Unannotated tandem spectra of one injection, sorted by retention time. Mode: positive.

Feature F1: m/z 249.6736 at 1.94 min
Ion m/z | Abundance
86.0935 | 98.8
87.0971 | 7.1
175.1178 | 40.7
199.1799 | 100.0
200.1832 | 14.8
227.1749 | 40.8
228.1785 | 5.9

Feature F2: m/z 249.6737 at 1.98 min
Ion m/z | Abundance
84.0787 | 6.0
86.0932 | 100.0
87.0977 | 5.8
120.0791 | 5.6
129.0997 | 6.5
140.0795 | 4.8
147.1138 | 4.7
158.0915 | 11.0
159.0908 | 4.4
175.1187 | 34.5
199.1801 | 69.2
200.1847 | 8.3
227.1750 | 24.0
228.1784 | 5.9
232.0951 | 4.8
240.1245 | 4.8

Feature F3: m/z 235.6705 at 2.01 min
Ion m/z | Abundance
84.0782 | 14.6
86.0936 | 100.0
87.0967 | 5.1
101.1069 | 4.4
129.1003 | 14.1
130.0843 | 17.2
147.1110 | 29.3
157.1339 | 7.6
175.1187 | 6.3
193.1689 | 4.5
199.1793 | 49.2
200.1860 | 6.9
226.1537 | 9.2
227.1740 | 32.4

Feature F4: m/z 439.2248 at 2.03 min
Ion m/z | Abundance
86.0932 | 5.1
110.0682 | 7.9
129.1016 | 5.3
136.0742 | 7.2
143.1166 | 17.7
171.1118 | 29.9
199.1073 | 7.4
211.1461 | 5.0
212.1001 | 5.3
215.1381 | 18.9
227.1028 | 9.1
354.1721 | 100.0
354.6757 | 32.3
355.1708 | 8.1
389.6892 | 7.4
436.7514 | 7.3
437.2427 | 8.8
439.2263 | 36.4

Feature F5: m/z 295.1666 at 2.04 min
Ion m/z | Abundance
84.0779 | 21.3
86.0934 | 100.0
110.0696 | 9.8
120.0786 | 28.7
129.0995 | 22.6
130.0851 | 12.9
136.0747 | 34.6
147.1098 | 10.3
166.0854 | 22.5
170.0584 | 9.9
173.1261 | 12.0
175.1182 | 14.4
182.0828 | 14.8
187.1494 | 10.4
208.0601 | 15.6
223.1094 | 12.2
244.1653 | 13.1
295.1672 | 57.9

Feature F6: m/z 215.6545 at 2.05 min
Ion m/z | Abundance
84.0771 | 9.3
86.0936 | 100.0
118.0825 | 10.8
129.1012 | 11.5
130.0622 | 5.5
130.0839 | 25.8
131.0915 | 5.6
141.0979 | 4.1
143.1169 | 58.0
147.1120 | 37.6
148.1123 | 7.7
156.0727 | 4.1
171.1111 | 20.1
187.1421 | 8.9
207.1336 | 4.1
209.9828 | 5.1
214.1459 | 7.2

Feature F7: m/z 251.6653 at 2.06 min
Ion m/z | Abundance
84.0431 | 9.2
84.0784 | 12.8
86.0935 | 100.0
115.0838 | 6.8
120.0782 | 22.6
129.0638 | 7.0
129.1012 | 36.0
130.0835 | 19.2
132.1041 | 9.2
147.1112 | 22.0
175.1153 | 16.9
186.1249 | 7.2
215.1422 | 14.9
229.1614 | 9.7
241.1271 | 7.3
244.1663 | 14.4
250.1217 | 8.2
250.1545 | 9.5

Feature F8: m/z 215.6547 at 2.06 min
Ion m/z | Abundance
84.0787 | 11.7
86.0931 | 100.0
87.0947 | 6.2
118.0836 | 4.1
129.1011 | 13.2
130.0838 | 17.9
143.1172 | 22.7
144.1190 | 4.7
147.1116 | 40.8
148.1153 | 6.0
171.1126 | 11.6
207.1144 | 8.4
214.1424 | 8.0

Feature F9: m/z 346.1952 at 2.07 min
Ion m/z | Abundance
84.0411 | 19.9
84.0764 | 25.6
86.0938 | 100.0
116.0690 | 25.0
120.0787 | 22.0
129.1007 | 55.8
136.0746 | 29.4
143.1162 | 35.4
159.0768 | 18.3
171.1124 | 27.1
175.1126 | 21.6
197.1320 | 20.6
201.1233 | 39.7
213.0918 | 16.7
229.1193 | 91.2
247.1146 | 20.0
344.1882 | 74.1
346.1907 | 66.7

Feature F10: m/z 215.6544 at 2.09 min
Ion m/z | Abundance
76.0349 | 6.0
84.0788 | 22.2
86.0933 | 100.0
101.0581 | 4.9
129.0999 | 30.8
130.0848 | 28.7
132.0733 | 5.2
143.1174 | 58.3
144.0795 | 11.8
144.1241 | 11.1
147.0468 | 6.2
147.1107 | 32.1
157.0956 | 6.8
171.1105 | 16.3
175.1188 | 4.9
187.1437 | 16.5
191.9745 | 6.5
214.1440 | 18.4

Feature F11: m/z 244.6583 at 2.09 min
Ion m/z | Abundance
84.0789 | 15.8
86.0944 | 100.0
87.0092 | 6.7
88.0360 | 5.7
120.0758 | 26.8
129.1006 | 25.5
130.0867 | 7.6
131.0903 | 7.5
147.1103 | 12.7
159.0976 | 9.1
173.1270 | 27.2
175.1149 | 13.1
180.1271 | 6.3
193.0984 | 5.7
201.1198 | 12.0
226.1169 | 6.0
229.1662 | 9.0
242.1800 | 9.1

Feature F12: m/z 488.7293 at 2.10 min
Ion m/z | Abundance
120.0788 | 74.0
121.0834 | 7.9
129.0632 | 5.8
175.1173 | 6.8
177.1029 | 6.4
187.1068 | 5.8
255.1443 | 17.0
272.1722 | 7.6
276.1345 | 19.5
277.1385 | 5.4
343.2087 | 16.0
347.1720 | 11.1
424.7000 | 15.4
425.2006 | 6.7
453.2067 | 5.5
458.2388 | 9.7
486.2541 | 7.6
488.7288 | 100.0

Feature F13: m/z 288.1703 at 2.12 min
Ion m/z | Abundance
84.0787 | 20.4
86.0932 | 68.6
116.0679 | 26.1
120.0790 | 100.0
129.1005 | 30.1
130.0874 | 14.9
141.1037 | 12.5
143.1164 | 36.8
147.1120 | 31.1
158.1135 | 34.9
169.1345 | 20.2
171.1140 | 15.8
175.1162 | 37.3
187.1431 | 14.0
197.1285 | 13.8
215.1370 | 20.0
232.1385 | 16.8
288.1701 | 54.6

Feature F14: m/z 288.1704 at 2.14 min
Ion m/z | Abundance
84.0785 | 20.8
86.0934 | 65.9
116.0681 | 56.4
120.0784 | 100.0
129.1007 | 31.5
130.0834 | 16.5
136.0737 | 18.6
143.1163 | 51.0
147.1115 | 30.3
155.0814 | 16.9
157.1345 | 16.7
158.1159 | 23.4
171.1118 | 26.6
173.1259 | 19.8
175.1189 | 26.0
215.1369 | 27.7
234.1440 | 15.9
288.1704 | 54.4

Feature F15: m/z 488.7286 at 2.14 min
Ion m/z | Abundance
86.0939 | 26.1
120.0783 | 82.7
129.0999 | 17.4
187.1076 | 20.8
215.1371 | 26.0
217.1164 | 11.0
229.1545 | 13.4
243.1320 | 14.7
255.1463 | 21.7
272.1218 | 11.1
276.1353 | 23.7
343.2081 | 12.8
347.1711 | 12.1
424.6971 | 11.0
425.1989 | 11.0
486.2495 | 28.4
486.2965 | 11.2
488.7304 | 100.0

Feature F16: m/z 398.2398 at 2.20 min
Ion m/z | Abundance
86.0932 | 100.0
120.0785 | 10.5
136.0752 | 13.7
141.1006 | 12.6
169.0967 | 16.5
175.1176 | 23.7
199.1794 | 92.0
200.1825 | 10.9
213.1217 | 12.4
215.1373 | 11.8
227.1744 | 76.2
229.1530 | 11.7
285.1557 | 23.0
298.2082 | 18.7
384.1890 | 10.5
396.2099 | 27.8
396.7130 | 14.9
398.2410 | 66.8

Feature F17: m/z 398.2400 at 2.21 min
Ion m/z | Abundance
86.0936 | 100.0
120.0798 | 21.8
129.1017 | 17.6
136.0725 | 28.9
141.0989 | 12.9
169.0940 | 9.6
173.1280 | 9.1
175.1165 | 28.6
199.1790 | 75.1
200.1830 | 9.9
227.1749 | 67.8
229.1541 | 32.5
285.1543 | 22.7
298.2125 | 20.9
384.1857 | 12.5
396.2048 | 41.6
396.7075 | 21.9
398.2378 | 55.0

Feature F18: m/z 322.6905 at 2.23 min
Ion m/z | Abundance
84.0773 | 12.5
86.0934 | 100.0
120.0784 | 15.7
129.1020 | 16.5
130.0856 | 7.3
136.0747 | 9.8
143.1153 | 8.0
158.0902 | 6.6
171.1148 | 6.2
173.1266 | 6.4
175.1161 | 6.6
185.1668 | 6.3
201.1224 | 23.9
229.1184 | 22.4
232.1380 | 9.6
303.1803 | 17.7
313.1583 | 6.4
322.6941 | 34.5

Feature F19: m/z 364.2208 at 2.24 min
Ion m/z | Abundance
84.0789 | 18.1
86.0933 | 71.7
120.0796 | 16.4
129.0999 | 18.2
130.0846 | 14.3
136.0748 | 13.0
147.1140 | 13.3
155.0794 | 9.0
173.1268 | 13.2
215.1369 | 10.2
218.1474 | 14.3
284.1235 | 21.1
300.1549 | 10.8
307.6799 | 55.6
308.1798 | 24.4
331.2333 | 8.9
362.2007 | 15.7
364.2187 | 100.0

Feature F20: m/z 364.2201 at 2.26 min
Ion m/z | Abundance
84.0411 | 17.5
84.0777 | 16.9
86.0939 | 100.0
102.0531 | 14.1
120.0789 | 41.3
129.1006 | 42.5
136.0719 | 15.5
147.1104 | 22.2
155.0793 | 36.4
171.1123 | 18.7
185.1252 | 19.4
201.1235 | 18.2
215.1375 | 22.6
217.1183 | 27.1
307.6802 | 16.4
362.1633 | 18.4
362.1964 | 16.2
364.2220 | 95.9

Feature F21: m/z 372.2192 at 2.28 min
Ion m/z | Abundance
84.0774 | 33.4
86.0937 | 100.0
88.0365 | 19.4
120.0781 | 27.5
129.1008 | 69.1
136.0746 | 15.6
143.1160 | 66.6
147.1102 | 16.9
171.1111 | 26.0
173.1262 | 57.2
175.1178 | 17.2
201.1242 | 42.3
215.1376 | 22.5
229.1530 | 38.3
345.2132 | 15.3
367.2179 | 15.8
370.1909 | 15.3
372.2189 | 72.7

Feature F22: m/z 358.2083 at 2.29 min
Ion m/z | Abundance
84.0414 | 22.3
86.0929 | 100.0
101.0679 | 16.0
110.0683 | 19.9
120.0776 | 23.2
129.1003 | 30.3
131.1184 | 16.5
143.1152 | 17.6
175.1168 | 23.2
183.1103 | 21.0
197.1243 | 27.4
201.1203 | 57.6
215.1377 | 31.4
228.1321 | 29.4
229.1179 | 44.6
242.1494 | 35.0
243.1408 | 18.5
358.2047 | 32.6

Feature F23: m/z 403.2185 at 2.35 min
Ion m/z | Abundance
84.0792 | 12.5
86.0932 | 74.0
110.0692 | 17.4
116.0685 | 13.0
120.0778 | 39.8
129.0997 | 19.7
136.0741 | 23.6
143.1152 | 12.0
157.0976 | 13.8
175.1187 | 11.6
200.1363 | 14.5
207.1121 | 12.1
215.1414 | 18.0
228.1313 | 19.1
347.2154 | 11.2
401.2268 | 20.5
401.2887 | 17.3
403.2202 | 100.0

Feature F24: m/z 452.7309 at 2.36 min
Ion m/z | Abundance
86.0922 | 56.6
110.0680 | 21.3
120.0786 | 50.7
129.0992 | 25.8
136.0747 | 100.0
157.0985 | 18.9
187.0701 | 21.6
203.0680 | 23.8
226.1190 | 19.6
270.1696 | 90.7
286.1390 | 23.9
351.7016 | 40.1
366.1295 | 31.9
442.2793 | 45.9
450.2494 | 24.7
450.7432 | 22.7
451.2237 | 56.6
452.7318 | 71.0

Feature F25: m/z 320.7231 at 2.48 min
Ion m/z | Abundance
84.0778 | 8.4
86.0936 | 18.5
116.0685 | 7.1
120.0792 | 16.2
129.1002 | 18.7
130.0835 | 6.4
132.0994 | 4.2
143.1160 | 100.0
144.1196 | 7.1
147.1108 | 11.1
157.0966 | 15.3
166.0852 | 11.6
171.1111 | 47.4
244.1655 | 49.9
245.1680 | 6.9
285.2086 | 5.8
320.7243 | 19.2

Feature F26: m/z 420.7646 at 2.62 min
Ion m/z | Abundance
84.0768 | 7.8
86.0931 | 55.1
129.1017 | 10.6
136.0745 | 12.2
147.1113 | 10.4
155.0804 | 21.1
171.1132 | 7.7
199.1798 | 69.9
200.1814 | 10.8
218.1490 | 10.4
227.1739 | 72.6
284.1245 | 38.5
307.6800 | 100.0
308.1797 | 26.3
308.6828 | 8.1
397.2113 | 12.6
419.2272 | 12.7
420.7652 | 23.4

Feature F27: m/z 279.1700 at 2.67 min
Ion m/z | Abundance
86.0937 | 67.3
120.0789 | 100.0
121.0814 | 7.6
132.0993 | 9.8
166.0850 | 10.7
264.1648 | 4.9
279.1715 | 86.0

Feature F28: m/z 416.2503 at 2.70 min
Ion m/z | Abundance
86.0931 | 72.4
116.0674 | 38.5
120.0785 | 27.4
129.0988 | 20.9
161.0900 | 41.6
171.0731 | 17.6
175.1172 | 33.3
189.0865 | 52.0
199.1790 | 25.0
215.1388 | 26.8
229.1552 | 18.4
288.2009 | 23.6
322.2128 | 17.3
372.7340 | 18.5
401.2858 | 37.5
407.2475 | 58.6
407.7481 | 20.3
416.2520 | 100.0

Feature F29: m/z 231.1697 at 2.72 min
Ion m/z | Abundance
86.0930 | 29.6
87.0957 | 10.2
124.8717 | 6.4
130.0892 | 5.9
137.0428 | 4.2
139.0338 | 5.1
139.0726 | 8.3
157.1086 | 5.1
157.1334 | 8.0
160.1312 | 100.0
161.1326 | 20.0
175.1168 | 4.9
184.1669 | 7.1
185.1264 | 10.8
209.0767 | 8.3
214.0879 | 4.7
219.0805 | 4.4
231.1661 | 72.8

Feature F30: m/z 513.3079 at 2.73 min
Ion m/z | Abundance
86.0938 | 57.2
120.0802 | 18.8
129.1004 | 20.6
136.0741 | 31.5
143.1150 | 13.3
171.1120 | 13.2
175.1187 | 12.5
187.1073 | 35.3
197.1274 | 14.1
201.1236 | 12.1
215.1390 | 38.6
228.1360 | 14.6
229.1583 | 15.7
510.2799 | 16.1
510.3252 | 21.6
510.7557 | 19.8
511.2553 | 16.2
513.3111 | 100.0

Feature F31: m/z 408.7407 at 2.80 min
Ion m/z | Abundance
86.0937 | 56.1
120.0789 | 20.7
129.1011 | 9.4
131.1163 | 37.2
158.0903 | 8.3
169.1299 | 9.2
175.1171 | 20.4
197.1281 | 14.0
201.1208 | 9.6
208.0920 | 8.7
215.1380 | 8.4
225.1243 | 13.2
231.1113 | 13.0
242.1496 | 67.0
288.1688 | 10.1
352.1987 | 10.3
389.2178 | 20.4
408.7414 | 100.0

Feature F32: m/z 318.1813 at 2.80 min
Ion m/z | Abundance
86.0928 | 100.0
120.0633 | 22.7
120.0782 | 47.2
129.0999 | 30.1
130.0617 | 26.0
142.0306 | 34.6
143.1171 | 29.7
144.1033 | 21.6
145.0703 | 30.1
159.0885 | 33.4
171.1104 | 30.9
188.0681 | 57.2
205.0948 | 22.3
236.1812 | 33.1
283.1102 | 27.5
301.1517 | 48.3
302.1570 | 27.9
318.1850 | 53.9

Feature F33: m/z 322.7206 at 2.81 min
Ion m/z | Abundance
86.0933 | 39.9
120.0785 | 10.1
124.0736 | 18.5
129.1005 | 12.0
136.0736 | 29.9
137.0768 | 6.5
143.1169 | 68.2
144.1176 | 11.1
147.1112 | 15.7
164.0686 | 56.7
165.0701 | 14.2
171.1120 | 37.4
182.0803 | 100.0
183.0829 | 12.2
187.1421 | 16.0
260.1959 | 12.8
305.1591 | 7.0
322.7181 | 13.1

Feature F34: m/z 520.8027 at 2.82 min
Ion m/z | Abundance
86.0931 | 35.8
120.0779 | 16.5
127.0849 | 53.4
129.0995 | 10.1
136.0735 | 21.3
155.0801 | 28.9
159.0893 | 13.2
169.1316 | 13.0
197.1313 | 9.2
201.1209 | 11.5
217.0812 | 11.3
248.1585 | 9.4
413.1970 | 13.6
518.2999 | 15.8
518.7663 | 8.8
519.2526 | 10.5
519.2996 | 10.9
520.7982 | 100.0

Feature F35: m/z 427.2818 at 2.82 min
Ion m/z | Abundance
84.0782 | 15.7
86.0934 | 100.0
120.0790 | 35.6
129.0990 | 40.8
136.0728 | 35.0
173.1263 | 17.1
185.0929 | 26.4
185.1626 | 37.0
187.1067 | 62.3
197.1223 | 15.2
213.1227 | 19.2
213.1592 | 46.3
215.1389 | 26.0
229.1516 | 84.6
312.2257 | 25.3
425.2643 | 19.5
425.7370 | 21.1
427.2807 | 67.2

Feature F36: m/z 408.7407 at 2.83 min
Ion m/z | Abundance
86.0934 | 48.9
120.0788 | 21.1
131.1170 | 19.5
136.0751 | 5.6
169.1332 | 12.0
175.1169 | 8.9
214.1542 | 7.9
225.1229 | 12.7
231.1115 | 9.0
242.1490 | 78.0
243.1337 | 13.9
276.1350 | 5.3
352.1969 | 9.0
389.2166 | 17.8
390.2202 | 5.2
400.2289 | 11.1
407.2179 | 6.2
408.7411 | 100.0

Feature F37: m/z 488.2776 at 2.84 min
Ion m/z | Abundance
86.0929 | 36.9
110.0692 | 9.7
120.0781 | 24.4
129.0983 | 9.5
130.0856 | 8.1
136.0742 | 14.5
147.1106 | 9.9
183.1481 | 14.9
201.1224 | 9.9
229.1185 | 8.4
229.1516 | 27.9
260.1623 | 12.8
357.1712 | 8.5
431.7373 | 14.6
486.2669 | 14.5
486.3265 | 10.1
486.7533 | 10.6
488.2788 | 100.0

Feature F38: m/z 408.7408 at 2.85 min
Ion m/z | Abundance
86.0931 | 75.0
120.0781 | 36.6
129.1005 | 9.0
131.1154 | 8.9
132.1002 | 15.4
175.1161 | 13.5
201.1214 | 8.6
215.1398 | 23.0
225.1182 | 10.0
242.1495 | 76.5
243.1340 | 51.1
277.1173 | 9.9
288.1665 | 11.7
295.1301 | 8.7
389.2194 | 22.5
400.2300 | 8.9
407.2263 | 14.3
408.7403 | 100.0

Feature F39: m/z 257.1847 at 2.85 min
Ion m/z | Abundance
84.0403 | 10.9
84.9577 | 8.0
86.0918 | 19.8
87.0408 | 6.7
98.0570 | 6.3
135.0395 | 7.2
141.1076 | 7.4
144.0988 | 100.0
146.1623 | 5.7
148.0418 | 6.7
163.0886 | 6.9
166.0625 | 6.3
173.0310 | 8.0
194.1187 | 13.3
202.0616 | 8.2
205.0417 | 7.8
212.1284 | 18.9
257.1830 | 68.0

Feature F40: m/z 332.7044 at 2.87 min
Ion m/z | Abundance
86.0934 | 86.6
120.0782 | 100.0
129.0984 | 23.9
130.0848 | 34.3
133.0266 | 25.5
143.1171 | 46.0
147.1136 | 29.7
170.0583 | 23.9
171.1120 | 23.4
175.1182 | 30.1
207.1130 | 24.3
209.1187 | 32.2
222.1460 | 26.4
233.1421 | 22.6
240.1554 | 46.4
288.1638 | 28.4
331.1902 | 65.7
332.7047 | 61.9

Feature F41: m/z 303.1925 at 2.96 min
Ion m/z | Abundance
84.0772 | 15.4
86.0929 | 100.0
116.0674 | 12.9
120.0781 | 44.5
143.1156 | 24.9
156.1072 | 13.9
157.1329 | 13.4
159.0886 | 13.9
164.0700 | 20.3
166.0594 | 13.4
175.1132 | 18.0
189.0888 | 13.6
223.1508 | 12.3
233.1646 | 45.5
255.1113 | 15.2
261.1606 | 15.7
266.1965 | 14.1
303.1902 | 35.0

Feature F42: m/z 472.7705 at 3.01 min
Ion m/z | Abundance
86.0933 | 15.7
101.0686 | 4.7
169.1324 | 6.6
175.1182 | 3.7
214.1526 | 3.1
215.1366 | 3.3
229.1528 | 3.6
232.1396 | 3.8
242.1490 | 11.5
259.1756 | 3.2
352.1982 | 7.2
352.6985 | 3.4
370.2073 | 11.9
408.7421 | 6.3
428.2611 | 32.5
429.2644 | 7.8
464.2660 | 3.2
472.7701 | 100.0

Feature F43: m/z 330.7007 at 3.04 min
Ion m/z | Abundance
86.0939 | 82.7
116.0666 | 17.3
128.1048 | 64.5
129.1033 | 34.3
132.0995 | 18.4
175.1180 | 39.2
213.1331 | 16.4
230.1390 | 16.1
241.1894 | 16.6
255.1461 | 34.6
271.1808 | 42.4
272.1721 | 100.0
288.6844 | 43.1
312.6878 | 42.6
313.1893 | 22.6
325.2133 | 16.1
329.1648 | 17.1
330.7014 | 76.7

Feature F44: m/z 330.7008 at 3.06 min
Ion m/z | Abundance
84.0787 | 19.8
86.0927 | 46.6
110.0656 | 20.6
120.0778 | 26.7
128.1036 | 27.1
129.0997 | 32.8
175.1162 | 45.3
199.1790 | 39.3
212.1270 | 32.8
241.1989 | 19.8
243.1337 | 21.9
256.1414 | 21.1
271.1801 | 48.2
272.1722 | 100.0
273.1634 | 23.9
301.1484 | 19.8
312.6964 | 27.5
330.7020 | 81.4

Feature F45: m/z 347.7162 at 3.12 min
Ion m/z | Abundance
84.0408 | 9.6
86.0928 | 100.0
87.0992 | 8.2
110.0684 | 21.3
116.0723 | 8.9
120.0785 | 16.7
132.0993 | 82.7
138.0664 | 9.4
166.0636 | 8.1
175.1204 | 10.2
178.1335 | 34.5
203.1365 | 15.2
223.1566 | 41.9
251.1478 | 58.8
282.1679 | 14.7
302.1578 | 8.6
325.1974 | 8.5
344.1690 | 17.3

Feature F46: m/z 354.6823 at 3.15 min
Ion m/z | Abundance
86.0929 | 89.9
104.0508 | 97.1
120.0765 | 27.2
132.0818 | 20.0
142.0304 | 18.8
143.0948 | 28.7
159.0677 | 17.3
159.0898 | 48.9
160.0427 | 22.7
201.1215 | 16.6
202.1054 | 34.2
216.1208 | 41.5
235.1307 | 15.9
250.1517 | 74.5
289.1594 | 18.8
294.1804 | 32.3
353.1168 | 58.3
354.6809 | 100.0

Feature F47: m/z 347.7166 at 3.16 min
Ion m/z | Abundance
86.0932 | 100.0
110.0672 | 39.2
120.0770 | 46.6
126.0505 | 15.1
131.1151 | 17.2
132.0986 | 61.4
136.0734 | 20.2
158.0657 | 18.4
173.1263 | 14.0
175.1176 | 26.7
178.1335 | 22.9
203.1414 | 35.6
205.1244 | 16.9
223.1552 | 76.3
251.1480 | 49.3
282.1717 | 35.3
298.1749 | 14.2
302.1562 | 20.5

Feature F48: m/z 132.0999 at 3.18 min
Ion m/z | Abundance
86.0932 | 77.3
90.0518 | 4.9
132.0999 | 100.0

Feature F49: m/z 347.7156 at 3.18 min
Ion m/z | Abundance
86.0939 | 100.0
88.0358 | 22.6
110.0685 | 24.0
132.0798 | 22.3
132.1030 | 54.1
138.0625 | 18.4
158.0946 | 20.5
178.1326 | 33.6
203.1388 | 22.6
223.1538 | 16.3
229.1500 | 18.0
251.1486 | 43.5
255.1444 | 24.0
272.1725 | 23.7
294.0777 | 17.3
306.2113 | 21.9
344.1695 | 15.6
346.2051 | 24.7

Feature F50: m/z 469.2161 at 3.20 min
Ion m/z | Abundance
84.0778 | 19.8
86.0934 | 31.2
120.0790 | 47.2
129.0991 | 28.2
143.1166 | 11.5
159.0899 | 17.8
171.1142 | 17.5
175.1184 | 12.3
183.1511 | 12.9
185.0900 | 13.6
213.0877 | 15.1
215.1427 | 11.6
273.1360 | 14.5
466.2526 | 11.3
466.7688 | 14.7
467.2443 | 20.0
467.2871 | 12.6
469.2173 | 100.0

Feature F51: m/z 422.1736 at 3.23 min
Ion m/z | Abundance
86.0930 | 45.3
120.0787 | 41.3
129.0996 | 11.6
145.0556 | 12.9
166.0862 | 17.7
169.0961 | 9.5
169.1340 | 9.5
180.1013 | 86.2
181.1024 | 19.7
227.1202 | 9.9
271.1621 | 11.4
286.1338 | 11.9
295.0686 | 10.8
296.0845 | 11.6
301.1516 | 100.0
420.1595 | 20.1
420.2090 | 13.1
422.1728 | 28.0

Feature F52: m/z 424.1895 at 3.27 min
Ion m/z | Abundance
86.0939 | 5.3
120.0786 | 5.9
124.0737 | 8.9
180.1008 | 100.0
181.1045 | 8.2
303.1696 | 87.9
304.1732 | 13.4
424.1877 | 4.2

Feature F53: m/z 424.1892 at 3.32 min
Ion m/z | Abundance
86.0932 | 14.1
120.0797 | 4.1
180.1010 | 61.3
181.1038 | 6.9
303.1694 | 100.0
304.1738 | 13.9

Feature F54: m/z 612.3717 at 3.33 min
Ion m/z | Abundance
86.0933 | 96.8
120.0799 | 66.5
129.0989 | 52.6
136.0779 | 47.0
143.1165 | 29.3
175.1195 | 32.5
201.1207 | 53.0
212.1054 | 34.6
213.1584 | 35.3
215.1355 | 52.0
226.1168 | 31.4
229.1534 | 55.8
506.2975 | 62.9
506.8008 | 34.6
609.3351 | 71.7
609.8086 | 30.0
610.3286 | 58.0
612.3682 | 100.0

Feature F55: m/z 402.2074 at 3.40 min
Ion m/z | Abundance
86.0937 | 32.2
102.0526 | 22.9
112.0732 | 58.1
116.0656 | 38.7
120.0793 | 79.2
132.0975 | 15.2
140.0690 | 100.0
143.1169 | 22.9
186.1037 | 16.4
229.1529 | 30.1
254.1492 | 17.0
255.1576 | 15.8
259.1448 | 21.4
287.1440 | 68.2
288.1496 | 22.6
358.1998 | 15.8
400.1716 | 21.1
400.2486 | 23.5

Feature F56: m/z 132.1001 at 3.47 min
Ion m/z | Abundance
86.0937 | 100.0
87.0946 | 5.9
90.0519 | 6.6
90.9450 | 5.5
91.0522 | 5.0
114.9649 | 4.8
132.0994 | 49.1

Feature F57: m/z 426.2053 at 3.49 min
Ion m/z | Abundance
86.0942 | 5.6
120.0784 | 7.1
180.1009 | 100.0
181.1039 | 14.3
305.1844 | 54.6
306.1895 | 6.1
389.2660 | 5.3
424.1797 | 4.2

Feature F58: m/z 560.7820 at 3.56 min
Ion m/z | Abundance
84.0420 | 34.2
86.0938 | 100.0
120.0789 | 69.1
129.1002 | 50.0
132.1025 | 54.6
136.0726 | 68.4
159.0922 | 34.5
184.0748 | 31.6
185.1278 | 41.1
201.1210 | 33.5
223.1079 | 51.3
229.1499 | 33.9
380.1452 | 40.8
398.1638 | 37.5
426.2522 | 39.5
557.8167 | 37.5
558.3401 | 36.5
560.7767 | 33.2

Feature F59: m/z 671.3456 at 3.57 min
Ion m/z | Abundance
86.0940 | 92.5
120.0781 | 91.7
136.0728 | 57.5
143.1141 | 48.1
171.1124 | 51.9
177.1028 | 39.8
183.1502 | 43.6
187.1081 | 39.1
215.1373 | 47.0
229.1520 | 60.9
364.1869 | 35.7
569.3004 | 60.5
668.3570 | 47.0
669.3349 | 52.2
669.3730 | 36.5
669.4133 | 37.6
669.6318 | 39.1
671.3463 | 100.0

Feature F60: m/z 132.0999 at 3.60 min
Ion m/z | Abundance
78.9907 | 3.5
86.0931 | 73.0
87.0965 | 5.8
91.9167 | 6.1
92.0750 | 3.9
113.9576 | 3.6
132.0995 | 100.0

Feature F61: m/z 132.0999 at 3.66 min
Ion m/z | Abundance
86.0930 | 100.0
87.0941 | 4.4
90.0509 | 7.8
104.0041 | 4.5
113.9616 | 6.1
123.0022 | 5.5
132.0998 | 78.7

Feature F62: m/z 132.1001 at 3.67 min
Ion m/z | Abundance
86.0938 | 84.6
87.0955 | 5.3
90.0532 | 4.8
93.0182 | 3.9
113.9640 | 4.1
132.1007 | 100.0

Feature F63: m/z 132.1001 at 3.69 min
Ion m/z | Abundance
86.0937 | 100.0
132.1001 | 84.4

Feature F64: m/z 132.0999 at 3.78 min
Ion m/z | Abundance
86.0937 | 77.7
89.1088 | 3.8
115.9606 | 4.2
132.1007 | 100.0

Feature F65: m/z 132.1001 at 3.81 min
Ion m/z | Abundance
86.0943 | 86.8
113.9649 | 4.1
132.0999 | 100.0

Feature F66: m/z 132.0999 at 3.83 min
Ion m/z | Abundance
86.0936 | 100.0
87.0967 | 4.5
132.1002 | 86.2

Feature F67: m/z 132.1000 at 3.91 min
Ion m/z | Abundance
86.0940 | 81.2
87.0916 | 3.7
132.1004 | 100.0

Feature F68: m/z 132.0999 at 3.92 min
Ion m/z | Abundance
86.0023 | 3.4
86.0941 | 84.6
87.0983 | 3.8
90.0513 | 4.4
132.0997 | 100.0

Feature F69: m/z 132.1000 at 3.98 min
Ion m/z | Abundance
86.0935 | 65.9
87.0987 | 3.4
90.0495 | 8.0
91.0531 | 3.1
113.9639 | 4.3
132.0990 | 100.0

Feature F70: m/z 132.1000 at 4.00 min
Ion m/z | Abundance
84.0878 | 4.2
86.0935 | 100.0
91.0554 | 4.5
117.0174 | 5.2
132.0998 | 92.4

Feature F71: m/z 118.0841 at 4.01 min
Ion m/z | Abundance
106.0230 | 10.4
108.0050 | 7.3
112.9746 | 4.8
113.9583 | 3.4
115.0125 | 6.5
118.0833 | 100.0

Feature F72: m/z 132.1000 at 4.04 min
Ion m/z | Abundance
86.0940 | 90.7
87.0967 | 5.5
98.0083 | 4.7
114.0964 | 5.4
132.1003 | 100.0

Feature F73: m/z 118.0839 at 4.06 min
Ion m/z | Abundance
117.0756 | 10.7
118.0830 | 100.0

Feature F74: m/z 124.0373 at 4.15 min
Ion m/z | Abundance
79.0546 | 5.6
80.0480 | 4.8
106.0254 | 5.6
124.0379 | 100.0

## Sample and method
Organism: Mus musculus
MS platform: maXis
Study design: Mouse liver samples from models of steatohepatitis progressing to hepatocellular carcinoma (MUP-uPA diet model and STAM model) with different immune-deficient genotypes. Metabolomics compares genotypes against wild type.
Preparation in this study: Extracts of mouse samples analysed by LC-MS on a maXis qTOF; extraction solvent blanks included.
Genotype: Iga knockout
Model: MUP-uPA
Project: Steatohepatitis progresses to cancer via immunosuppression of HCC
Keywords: HCC, NAFLD, NASH
MassIVE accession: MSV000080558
